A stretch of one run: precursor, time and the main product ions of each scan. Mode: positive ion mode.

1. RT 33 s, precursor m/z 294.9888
{77.0085, 5} / {82.0138, 10} / {99.9800, 5} / {100.0244, 100} / {111.0442, 3} / {117.9905, 73} / {118.0350, 24} / {136.0012, 41} / {253.9645, 3} / {266.9678, 3} / {271.9736, 44} / {289.9833, 51}

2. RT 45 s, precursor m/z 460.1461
{271.0966, 27} / {287.0919, 23} / {315.0868, 31} / {317.1029, 21} / {319.0811, 23} / {333.0973, 45} / {343.0838, 26} / {343.1163, 26} / {361.0925, 60} / {361.1292, 33} / {379.1026, 75} / {389.0793, 33} / {389.1291, 40} / {397.1125, 36} / {407.0929, 78} / {407.1377, 35} / {425.1057, 100} / {443.1154, 22}

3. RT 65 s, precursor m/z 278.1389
{99.0445, 1} / {109.0655, 1} / {110.0605, 1} / {140.0711, 1} / {142.0861, 3} / {174.1491, 3} / {215.0938, 1} / {216.1392, 1} / {218.1174, 2} / {225.0767, 1} / {232.0983, 1} / {232.1352, 2} / {250.1290, 1} / {260.0954, 2} / {260.1293, 5} / {260.1676, 1} / {261.1239, 2} / {278.1412, 100}

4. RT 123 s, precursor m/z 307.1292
{109.0654, 2} / {122.0606, 2} / {218.1194, 2} / {219.1137, 2} / {229.0994, 5} / {243.1136, 4} / {244.0972, 2} / {245.1295, 5} / {247.1086, 2} / {261.1242, 7} / {263.1398, 4} / {271.1089, 4} / {272.0919, 2} / {289.0834, 4} / {289.1195, 29} / {289.1545, 4} / {290.1014, 4} / {307.1312, 100}

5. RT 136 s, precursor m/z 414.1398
{243.1025, 18} / {269.1175, 18} / {287.0919, 28} / {305.1025, 22} / {315.0868, 29} / {315.1232, 32} / {333.0982, 43} / {333.1346, 22} / {343.1188, 28} / {351.1088, 38} / {354.1291, 19} / {361.0926, 49} / {361.1296, 40} / {379.1046, 89} / {379.1413, 40} / {396.1317, 25} / {397.1118, 65} / {414.1452, 100}

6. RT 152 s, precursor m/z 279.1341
{124.0756, 2} / {149.0235, 5} / {158.0603, 5} / {163.0872, 3} / {173.0958, 2} / {190.1230, 2} / {216.1014, 3} / {217.1341, 2} / {233.1311, 6} / {234.1122, 3} / {235.1447, 4} / {243.1134, 2} / {247.1084, 8} / {251.1381, 2} / {261.0881, 6} / {261.1245, 21} / {262.1089, 5} / {279.1360, 100}

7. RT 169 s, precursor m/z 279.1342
{124.0761, 3} / {145.1011, 3} / {149.0235, 5} / {163.0867, 11} / {190.1228, 3} / {216.1024, 4} / {217.1346, 4} / {219.1138, 3} / {233.1313, 8} / {234.1117, 4} / {235.1451, 4} / {243.1142, 3} / {247.1082, 15} / {261.0889, 6} / {261.1246, 27} / {261.1605, 4} / {262.1070, 7} / {279.1360, 100}

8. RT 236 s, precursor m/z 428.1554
{184.0736, 44} / {283.1330, 27} / {301.1075, 30} / {301.1438, 36} / {311.1281, 33} / {319.1181, 32} / {329.1018, 45} / {329.1389, 64} / {347.1124, 75} / {347.1501, 67} / {357.1336, 50} / {365.1235, 56} / {375.1067, 57} / {375.1449, 88} / {393.1171, 100} / {393.1561, 96} / {411.1286, 54} / {411.1678, 42}

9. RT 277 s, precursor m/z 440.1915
{295.1310, 26} / {299.1258, 22} / {313.1414, 36} / {323.1256, 26} / {341.1362, 55} / {345.1315, 26} / {359.1100, 35} / {359.1472, 61} / {369.1306, 35} / {377.1201, 28} / {377.1580, 39} / {387.1025, 24} / {387.1415, 72} / {405.1131, 44} / {405.1520, 100} / {423.1194, 27} / {423.1711, 67} / {440.1971, 90}

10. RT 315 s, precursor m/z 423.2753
{80.0547, 13} / {87.0442, 12} / {89.0598, 100} / {102.0676, 12} / {124.0809, 7} / {133.0860, 62} / {155.0990, 7} / {177.1123, 21} / {199.1262, 6} / {221.1383, 7} / {283.1750, 3}

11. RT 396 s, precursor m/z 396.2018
{131.0704, 32} / {255.1385, 14} / {269.1537, 20} / {287.1640, 20} / {297.1484, 25} / {301.1431, 19} / {315.1589, 53} / {319.1538, 19} / {325.1431, 15} / {333.1696, 48} / {343.1537, 48} / {343.1910, 17} / {361.1270, 17} / {361.1644, 100} / {361.2018, 17} / {379.1363, 19} / {379.1750, 76} / {396.2055, 55}

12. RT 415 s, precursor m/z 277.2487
{105.0181, 7} / {115.0388, 5} / {129.0181, 11} / {133.0493, 17} / {139.0024, 4} / {157.0493, 100} / {203.0911, 4}

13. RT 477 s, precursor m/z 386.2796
{119.0493, 25} / {120.0526, 30} / {121.0551, 16} / {122.0571, 5} / {192.1385, 45} / {193.1420, 100} / {194.1448, 94} / {195.1473, 42}

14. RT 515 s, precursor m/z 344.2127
{240.2324, 28} / {241.2355, 100} / {344.2124, 12}

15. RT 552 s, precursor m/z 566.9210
{81.0700, 3} / {89.0597, 3} / {95.0854, 4} / {99.0440, 4} / {107.0856, 3} / {119.0857, 2} / {121.1013, 3} / {362.0271, 3} / {513.9138, 15} / {531.9253, 81} / {549.2722, 2} / {549.9356, 22} / {566.9214, 100}

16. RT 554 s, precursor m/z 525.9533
{225.0135, 5} / {301.0117, 19} / {318.9782, 12} / {336.9883, 31} / {354.9990, 100}

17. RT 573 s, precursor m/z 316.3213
{81.0700, 1} / {85.1014, 3} / {88.0758, 12} / {95.0856, 1} / {106.0864, 28} / {107.0857, 1} / {109.1012, 1} / {139.0754, 2} / {267.1595, 1} / {281.2116, 1} / {298.2516, 1} / {316.3233, 100}

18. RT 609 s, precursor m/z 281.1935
{161.0962, 100} / {205.1224, 48} / {231.2108, 4} / {281.1935, 70}

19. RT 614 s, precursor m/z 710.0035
{225.0431, 15} / {229.0020, 8} / {262.9694, 12} / {264.9662, 9} / {268.9788, 9} / {280.9792, 10} / {282.9773, 9} / {285.0102, 10} / {358.9990, 21} / {360.9967, 10} / {392.9969, 80} / {394.9928, 91} / {396.9734, 45} / {411.0069, 8} / {412.9867, 91} / {414.9840, 100} / {656.9564, 23} / {674.9672, 31}

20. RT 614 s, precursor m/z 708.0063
{186.9715, 7} / {225.0137, 6} / {225.0432, 8} / {244.9590, 6} / {262.9695, 13} / {268.9788, 8} / {280.9804, 10} / {285.0095, 9} / {304.9556, 5} / {358.9995, 16} / {374.9857, 7} / {377.0109, 8} / {392.9969, 89} / {394.9761, 51} / {411.0063, 8} / {412.9867, 100} / {654.9601, 15} / {672.9707, 19}

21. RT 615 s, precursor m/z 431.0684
{91.0575, 97} / {93.0368, 4} / {114.0735, 4} / {326.9651, 4} / {344.9769, 100} / {415.0371, 20}

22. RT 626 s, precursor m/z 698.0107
{91.0575, 100} / {93.0368, 4} / {114.0735, 3} / {418.9957, 4} / {458.9722, 5} / {460.9518, 4} / {475.0039, 40} / {491.0357, 22} / {493.0157, 5}

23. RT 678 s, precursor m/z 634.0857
{91.0575, 22} / {149.0448, 4} / {167.0557, 8} / {223.0639, 26} / {225.0432, 29} / {227.0226, 6} / {268.9784, 4} / {281.0514, 12} / {283.0310, 10} / {285.0099, 16} / {297.0827, 7} / {299.0621, 100} / {355.0703, 32} / {359.0287, 9} / {371.1020, 12} / {373.0807, 5}

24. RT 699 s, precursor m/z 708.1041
{91.0574, 19} / {149.0450, 5} / {167.0555, 9} / {223.0638, 9} / {225.0430, 9} / {268.9784, 4} / {281.0510, 11} / {283.0305, 9} / {285.0099, 14} / {297.0827, 6} / {299.0620, 100} / {303.0205, 3} / {344.9769, 4} / {355.0702, 24} / {359.0288, 8} / {371.1016, 6} / {373.0815, 4} / {495.2663, 5}

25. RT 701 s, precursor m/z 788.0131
{91.0574, 12} / {167.0555, 3} / {223.0639, 10} / {225.0431, 16} / {227.0226, 3} / {281.0511, 12} / {283.0306, 9} / {285.0098, 9} / {297.0826, 7} / {299.0620, 100} / {355.0702, 16} / {359.0294, 3}

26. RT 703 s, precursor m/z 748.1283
{91.0575, 61} / {149.0453, 19} / {167.0556, 32} / {223.0640, 32} / {225.0435, 33} / {227.0227, 7} / {239.0951, 12} / {281.0508, 12} / {283.0305, 7} / {297.0827, 15} / {299.0621, 100} / {417.0178, 6} / {418.9960, 10} / {475.0037, 21} / {491.0363, 21} / {534.9709, 13} / {608.9881, 21} / {697.0569, 6}

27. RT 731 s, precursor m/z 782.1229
{91.0574, 30} / {149.0448, 5} / {167.0556, 8} / {223.0639, 18} / {225.0432, 14} / {239.0955, 4} / {268.9786, 7} / {281.0513, 13} / {283.0309, 9} / {285.0100, 26} / {297.0828, 7} / {299.0621, 100} / {303.0208, 6} / {355.0703, 50} / {359.0290, 13} / {371.1015, 7} / {373.0807, 6} / {429.0888, 5}

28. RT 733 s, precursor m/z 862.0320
{91.0574, 17} / {149.0451, 4} / {167.0555, 7} / {223.0636, 8} / {225.0432, 10} / {281.0509, 11} / {283.0304, 12} / {285.0099, 11} / {297.0811, 4} / {299.0620, 100} / {344.9785, 4} / {355.0703, 15} / {359.0286, 4}

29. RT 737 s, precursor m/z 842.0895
{91.0574, 55} / {149.0450, 20} / {167.0555, 34} / {223.0638, 8} / {225.0430, 12} / {239.0952, 9} / {281.0509, 12} / {283.0308, 10} / {297.0829, 4} / {299.0620, 100} / {344.9768, 41} / {359.0287, 7} / {415.0368, 35} / {418.9955, 18} / {460.9517, 7} / {475.0038, 12} / {478.9622, 5} / {563.0758, 7}

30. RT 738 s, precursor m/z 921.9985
{91.0574, 82} / {93.0368, 4} / {149.0449, 24} / {167.0556, 58} / {239.0946, 4} / {299.0620, 4} / {344.9767, 9} / {359.0280, 9} / {400.9844, 12} / {402.9637, 8} / {415.0382, 4} / {418.9955, 100} / {475.0040, 7} / {489.0556, 20} / {493.0147, 4}

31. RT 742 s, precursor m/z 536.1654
{91.0574, 15} / {149.0450, 20} / {167.0555, 28} / {221.0845, 4} / {223.0638, 4} / {225.0431, 5} / {239.0950, 8} / {281.0511, 14} / {283.0305, 7} / {299.0619, 100} / {344.9767, 16} / {359.0287, 9} / {415.0369, 13} / {503.1077, 4}

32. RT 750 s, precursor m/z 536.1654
{91.0575, 13} / {149.0451, 14} / {167.0555, 25} / {223.0645, 4} / {225.0436, 5} / {239.0949, 7} / {281.0510, 11} / {283.0318, 6} / {299.0621, 100} / {344.9765, 20} / {359.0288, 9} / {415.0367, 13} / {503.1109, 5}

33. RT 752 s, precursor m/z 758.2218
{91.0574, 35} / {149.0448, 21} / {167.0555, 31} / {221.0847, 10} / {225.0431, 20} / {227.0219, 5} / {239.0949, 23} / {281.0517, 12} / {283.0314, 5} / {285.0096, 6} / {299.0619, 100} / {341.0185, 4} / {344.9764, 18} / {355.0700, 16} / {359.0285, 35} / {415.0367, 14} / {429.0891, 11} / {503.1085, 7}

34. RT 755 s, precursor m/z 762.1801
{91.0574, 100} / {149.0449, 41} / {167.0555, 73} / {221.0842, 19} / {225.0429, 27} / {239.0955, 59} / {285.0087, 21} / {299.0618, 74} / {300.0606, 16} / {301.0590, 27} / {344.9762, 19} / {355.0703, 25} / {361.0270, 16} / {415.0375, 15} / {418.9951, 79} / {460.9521, 12} / {489.0567, 25} / {534.9707, 16}

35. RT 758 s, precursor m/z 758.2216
{91.0575, 36} / {149.0450, 20} / {167.0556, 33} / {221.0847, 9} / {225.0431, 18} / {239.0952, 25} / {281.0509, 11} / {283.0300, 6} / {285.0098, 9} / {299.0620, 100} / {341.0177, 4} / {342.9975, 3} / {344.9763, 15} / {355.0703, 14} / {359.0288, 41} / {415.0373, 14} / {429.0890, 12} / {503.1074, 7}

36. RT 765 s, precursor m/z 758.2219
{91.0575, 30} / {149.0452, 20} / {167.0557, 34} / {221.0837, 8} / {225.0434, 19} / {227.0230, 5} / {239.0952, 23} / {281.0506, 12} / {283.0312, 5} / {285.0109, 8} / {299.0621, 100} / {342.9987, 3} / {344.9775, 17} / {355.0695, 14} / {359.0290, 39} / {415.0385, 15} / {429.0893, 11} / {503.1073, 8}

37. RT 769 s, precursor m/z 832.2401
{91.0575, 89} / {149.0451, 29} / {167.0555, 52} / {221.0847, 19} / {225.0436, 27} / {239.0953, 64} / {268.9792, 11} / {281.0508, 11} / {283.0276, 7} / {285.0094, 48} / {299.0621, 100} / {303.0201, 11} / {344.9779, 21} / {355.0704, 97} / {359.0285, 34} / {373.0800, 20} / {415.0362, 16} / {418.9959, 14}

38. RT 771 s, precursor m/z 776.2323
{91.0574, 81} / {149.0450, 18} / {167.0556, 27} / {223.0638, 35} / {225.0431, 29} / {227.0223, 7} / {268.9785, 15} / {281.0514, 12} / {283.0307, 7} / {285.0099, 60} / {297.0828, 8} / {299.0620, 95} / {303.0204, 13} / {355.0702, 100} / {359.0288, 68} / {371.1017, 28} / {373.0812, 13} / {429.0890, 23}

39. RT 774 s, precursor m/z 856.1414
{91.0574, 36} / {149.0451, 7} / {167.0556, 12} / {223.0639, 21} / {225.0430, 19} / {239.0951, 5} / {268.9788, 6} / {281.0513, 11} / {283.0308, 11} / {285.0101, 25} / {297.0825, 7} / {299.0620, 100} / {303.0208, 6} / {355.0703, 39} / {359.0289, 31} / {371.1014, 7} / {373.0810, 6} / {429.0893, 10}

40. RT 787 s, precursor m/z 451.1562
{131.0002, 15} / {181.0522, 10} / {204.0450, 32} / {205.0523, 24} / {217.0522, 12} / {218.0605, 41} / {232.0759, 14} / {246.0915, 12} / {285.0092, 15} / {297.0094, 30} / {311.0259, 15} / {339.0573, 11} / {367.0879, 14} / {385.0974, 16} / {405.1243, 45} / {423.1349, 100} / {428.1405, 58} / {446.1510, 48}

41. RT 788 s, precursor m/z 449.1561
{91.0544, 3} / {105.0700, 4} / {176.9999, 3} / {281.0983, 4} / {355.0653, 4} / {363.0710, 5} / {365.0864, 5} / {367.1058, 4} / {379.0912, 3} / {381.0821, 18} / {383.0978, 54} / {385.1132, 18} / {403.1241, 100} / {408.1293, 11} / {421.1346, 89} / {426.1400, 63} / {444.1508, 16} / {449.1566, 4}

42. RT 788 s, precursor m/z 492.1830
{204.0450, 21} / {205.0522, 18} / {218.0604, 36} / {232.0760, 17} / {246.0916, 10} / {285.0095, 12} / {297.0093, 25} / {311.0251, 16} / {339.0564, 12} / {367.0877, 13} / {385.0979, 11} / {387.1140, 10} / {405.1237, 38} / {410.1293, 20} / {423.1347, 89} / {428.1404, 100} / {446.1511, 82} / {451.1552, 12}

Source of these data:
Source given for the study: environmental samples
Acquired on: Q Exactive
Study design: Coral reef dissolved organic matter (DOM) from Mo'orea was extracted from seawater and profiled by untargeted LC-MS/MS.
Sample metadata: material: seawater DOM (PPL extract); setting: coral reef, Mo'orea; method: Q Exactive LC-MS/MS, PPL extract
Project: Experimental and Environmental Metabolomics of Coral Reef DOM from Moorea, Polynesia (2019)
